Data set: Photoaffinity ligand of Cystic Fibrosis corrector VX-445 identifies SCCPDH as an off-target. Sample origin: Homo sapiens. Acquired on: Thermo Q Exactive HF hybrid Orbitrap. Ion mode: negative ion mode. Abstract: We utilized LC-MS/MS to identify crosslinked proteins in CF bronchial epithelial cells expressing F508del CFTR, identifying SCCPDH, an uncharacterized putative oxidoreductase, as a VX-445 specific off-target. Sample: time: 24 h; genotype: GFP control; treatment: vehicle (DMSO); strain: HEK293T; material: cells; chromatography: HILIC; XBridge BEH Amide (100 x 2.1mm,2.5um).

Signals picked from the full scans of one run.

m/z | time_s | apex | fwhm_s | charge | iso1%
134.046 | 1173 | 6.0e4 | 6 | - | -
134.046 | 1174 | 5.7e4 | 2 | - | -
174.955 | 1174 | 1.7e5 | 9 | - | -
91.030 | 1175 | 3.6e4 | 33 | - | -
174.955 | 1176 | 1.5e5 | 8 | - | -
107.025 | 1177 | 5.9e4 | 11 | - | -
132.867 | 1178 | 1.3e5 | 5 | - | -
89.024 | 1178 | 1.8e5 | 10 | - | -
104.025 | 1178 | 4.3e4 | 6 | - | -
190.928 | 1179 | 5.6e4 | 24 | - | -
146.965 | 1179 | 8.9e4 | 30 | - | -
90.010 | 1180 | 5.7e4 | 18 | - | -
134.046 | 1184 | 6.6e4 | 20 | - | -
132.867 | 1186 | 1.3e5 | 4 | - | -
96.969 | 1187 | 2.1e5 | 18 | - | -
89.024 | 1188 | 1.8e5 | 5 | - | -
89.024 | 1189 | 1.7e5 | 4 | - | -
96.969 | 1191 | 2.1e5 | 4 | - | -
174.955 | 1192 | 1.6e5 | 12 | - | -
78.959 | 1192 | 7.4e4 | 19 | - | -
89.024 | 1193 | 1.8e5 | 5 | - | -
116.928 | 1193 | 4.6e4 | 69 | - | -
96.970 | 1196 | 2.0e5 | 2 | - | -
174.955 | 1196 | 1.5e5 | 2 | - | -
90.010 | 1196 | 5.5e4 | 7 | 1 | 6
190.928 | 1197 | 5.2e4 | 349 | - | -
96.970 | 1198 | 2.1e5 | 14 | - | -
132.867 | 1198 | 1.2e5 | 1 | - | -
90.010 | 1199 | 5.5e4 | 4 | - | -
132.867 | 1200 | 1.2e5 | 2 | - | -
107.025 | 1200 | 5.7e4 | 17 | - | -
146.965 | 1202 | 8.8e4 | 7 | - | -
132.867 | 1202 | 1.3e5 | 3 | - | -
89.024 | 1205 | 1.8e5 | 16 | - | -
104.025 | 1205 | 4.6e4 | 302 | - | -
132.867 | 1207 | 1.3e5 | 36 | - | -
78.959 | 1210 | 7.1e4 | 5 | - | -
96.970 | 1211 | 1.9e5 | 2 | - | -
146.965 | 1212 | 8.7e4 | 8 | - | -
146.965 | 1216 | 8.7e4 | 3 | - | -
96.970 | 1216 | 1.9e5 | 2 | - | -
89.024 | 1218 | 1.7e5 | 5 | - | -
134.046 | 1218 | 5.8e4 | 16 | - | -
91.030 | 1219 | 3.2e4 | 40 | - | -
146.965 | 1219 | 8.4e4 | 2 | - | -
96.970 | 1221 | 2.0e5 | 8 | - | -
78.959 | 1224 | 7.3e4 | 9 | - | -
90.010 | 1224 | 5.5e4 | 34 | - | -
89.024 | 1224 | 1.7e5 | 4 | - | -
92.996 | 1227 | 2.7e4 | 327 | - | -
107.025 | 1229 | 5.5e4 | 27 | - | -
96.969 | 1229 | 2.0e5 | 14 | - | -
134.046 | 1230 | 6.4e4 | 3 | - | -
174.956 | 1232 | 1.4e5 | 4 | - | -
89.024 | 1234 | 1.9e5 | 13 | - | -
78.959 | 1235 | 7.1e4 | 7 | - | -
134.046 | 1236 | 5.8e4 | 6 | - | -
146.965 | 1237 | 9.0e4 | 19 | - | -
174.955 | 1238 | 1.4e5 | 4 | - | -
174.955 | 1239 | 1.4e5 | 4 | - | -
78.959 | 1239 | 7.0e4 | 2 | - | -
90.010 | 1240 | 5.2e4 | 7 | - | -
132.867 | 1241 | 1.2e5 | 4 | - | -
96.970 | 1242 | 1.9e5 | 3 | - | -
96.970 | 1244 | 2.0e5 | 4 | - | -
146.965 | 1244 | 9.2e4 | 16 | - | -
106.041 | 1244 | 6.5e4 | 4 | - | -
90.010 | 1244 | 5.3e4 | 9 | - | -
78.959 | 1245 | 7.0e4 | 10 | - | -
89.024 | 1246 | 1.8e5 | 9 | - | -
96.969 | 1248 | 1.9e5 | 2 | - | -
132.867 | 1249 | 1.2e5 | 6 | - | -
107.025 | 1249 | 5.7e4 | 279 | - | -
96.970 | 1250 | 1.8e5 | 3 | - | -
96.969 | 1252 | 1.9e5 | 3 | - | -
134.046 | 1252 | 6.1e4 | 17 | 1 | 7
132.867 | 1253 | 1.2e5 | 9 | - | -
89.024 | 1254 | 1.8e5 | 5 | - | -
78.959 | 1255 | 6.8e4 | 7 | - | -
174.955 | 1255 | 1.3e5 | 12 | - | -
146.965 | 1255 | 8.5e4 | 1 | - | -
134.046 | 1257 | 5.7e4 | 6 | - | -
89.024 | 1258 | 1.7e5 | 4 | - | -
78.959 | 1258 | 7.3e4 | 3 | - | -
146.965 | 1258 | 8.8e4 | 4 | - | -
90.010 | 1259 | 4.7e4 | 4 | - | -
96.970 | 1261 | 1.9e5 | 12 | - | -
132.867 | 1262 | 1.2e5 | 9 | - | -
89.024 | 1262 | 1.7e5 | 8 | - | -
78.959 | 1264 | 6.7e4 | 6 | - | -
132.867 | 1268 | 1.2e5 | 3 | - | -
78.959 | 1269 | 7.0e4 | 6 | - | -
96.970 | 1269 | 1.8e5 | 5 | - | -
174.956 | 1270 | 1.3e5 | 19 | - | -
146.965 | 1271 | 9.4e4 | 48 | - | -
89.024 | 1272 | 1.7e5 | 5 | - | -
134.046 | 1272 | 6.0e4 | 16 | - | -
132.867 | 1272 | 1.2e5 | 3 | - | -
132.867 | 1277 | 1.3e5 | 29 | - | -
89.024 | 1279 | 1.8e5 | 10 | - | -
90.010 | 1279 | 5.5e4 | 24 | - | -
116.928 | 1280 | 4.8e4 | 78 | - | -
78.959 | 1282 | 7.0e4 | 13 | - | -
134.046 | 1282 | 6.3e4 | 23 | - | -
89.024 | 1283 | 1.8e5 | 3 | - | -
96.970 | 1286 | 2.0e5 | 4 | - | -
89.024 | 1287 | 1.8e5 | 5 | - | -
96.969 | 1288 | 1.8e5 | 20 | - | -
174.955 | 1290 | 1.2e5 | 11 | - | -
78.959 | 1290 | 6.8e4 | 2 | - | -
174.955 | 1299 | 1.2e5 | 152 | - | -
132.867 | 1303 | 1.2e5 | 7 | - | -
89.024 | 1304 | 1.8e5 | 20 | - | -
96.970 | 1309 | 1.7e5 | 2 | - | -
96.970 | 1310 | 1.7e5 | 1 | - | -
132.867 | 1312 | 1.2e5 | 4 | - | -
89.024 | 1316 | 1.7e5 | 6 | - | -
132.867 | 1316 | 1.2e5 | 305 | - | -
96.970 | 1319 | 1.7e5 | 9 | - | -
89.024 | 1320 | 1.8e5 | 23 | - | -
164.956 | 1321 | 4.1e4 | 625 | - | -
96.970 | 1328 | 1.7e5 | 14 | - | -
96.970 | 1334 | 1.7e5 | 5 | - | -
146.965 | 1336 | 9.3e4 | 346 | - | -
96.970 | 1342 | 1.7e5 | 8 | - | -
106.041 | 1345 | 1.1e5 | 1 | - | -
96.970 | 1349 | 1.6e5 | 13 | - | -
96.970 | 1372 | 1.6e5 | 14 | - | -
96.970 | 1386 | 1.5e5 | 28 | - | -
106.040 | 1389 | 9.8e4 | 1 | - | -
89.024 | 1393 | 1.5e5 | 2 | - | -
96.970 | 1419 | 1.4e5 | 71 | - | -
106.041 | 1420 | 8.7e4 | 2 | - | -
106.041 | 1427 | 9.7e4 | 2 | - | -
106.041 | 1434 | 1.1e5 | 1 | - | -
106.041 | 1440 | 9.7e4 | 1 | - | -
106.041 | 1457 | 9.1e4 | 2 | - | -
106.040 | 1460 | 1.0e5 | 1 | - | -
106.040 | 1466 | 9.9e4 | 3 | - | -
106.041 | 1473 | 1.3e5 | 1 | - | -
106.040 | 1482 | 8.5e4 | 1 | - | -
106.041 | 1494 | 9.3e4 | 2 | - | -
106.041 | 1505 | 1.4e5 | 2 | - | -
106.040 | 1516 | 1.5e5 | 1 | - | -
94.995 | 1529 | 2.6e4 | 376 | - | -
106.041 | 1534 | 1.5e5 | 2 | - | -
106.041 | 1554 | 2.4e5 | 2 | - | -
83.025 | 1554 | 4.3e4 | 2 | - | -
106.041 | 1566 | 1.8e5 | 1 | - | -
136.862 | 1571 | 2.3e4 | 56 | - | -
106.041 | 1580 | 1.2e5 | 3 | - | -
106.041 | 1584 | 1.2e5 | 2 | 1 | 7
106.041 | 1587 | 2.1e5 | 1 | - | -
106.041 | 1592 | 1.5e5 | 2 | 1 | 4
106.041 | 1598 | 1.1e5 | 1 | - | -
106.040 | 1603 | 1.2e5 | 1 | - | -
106.041 | 1607 | 1.1e5 | 1 | - | -
106.040 | 1612 | 1.3e5 | 1 | - | -
106.040 | 1620 | 1.5e5 | 2 | - | -
106.041 | 1630 | 2.0e5 | 1 | - | -
106.040 | 1634 | 2.3e5 | 1 | - | -
106.041 | 1643 | 1.7e5 | 1 | - | -
106.041 | 1653 | 1.6e5 | 1 | - | -
106.040 | 1659 | 1.3e5 | 1 | - | -
106.041 | 1667 | 1.4e5 | 2 | - | -
106.041 | 1668 | 2.2e5 | 1 | - | -
83.025 | 1668 | 3.6e4 | 1 | - | -
106.041 | 1672 | 1.3e5 | 1 | - | -
106.040 | 1677 | 1.8e5 | 1 | - | -
106.041 | 1683 | 1.4e5 | 1 | - | -
106.041 | 1693 | 2.2e5 | 1 | - | -
106.040 | 1695 | 1.4e5 | 1 | - | -
106.041 | 1699 | 1.9e5 | 2 | - | -
106.041 | 1702 | 2.2e5 | 1 | - | -
106.040 | 1707 | 1.4e5 | 1 | - | -
106.040 | 1712 | 1.8e5 | 4 | 1 | 5
83.025 | 1716 | 2.7e4 | 1 | - | -
106.041 | 1720 | 1.3e5 | 1 | - | -
134.894 | 1722 | 5.0e4 | 78 | - | -
106.041 | 1724 | 1.1e5 | 3 | - | -
106.040 | 1729 | 1.3e5 | 2 | - | -
106.041 | 1733 | 1.2e5 | 3 | - | -
106.041 | 1739 | 1.8e5 | 1 | - | -
106.040 | 1743 | 1.4e5 | 2 | - | -
106.041 | 1750 | 2.3e5 | 1 | - | -
106.040 | 1756 | 1.4e5 | 2 | - | -
106.041 | 1764 | 1.2e5 | 2 | - | -
106.040 | 1767 | 1.5e5 | 2 | - | -
106.041 | 1772 | 1.6e5 | 1 | - | -
106.041 | 1776 | 1.6e5 | 1 | - | -
106.040 | 1778 | 1.9e5 | 1 | - | -
106.041 | 1785 | 1.5e5 | 2 | - | -
106.041 | 1789 | 1.7e5 | 1 | - | -
106.040 | 1797 | 1.2e5 | 2 | - | -
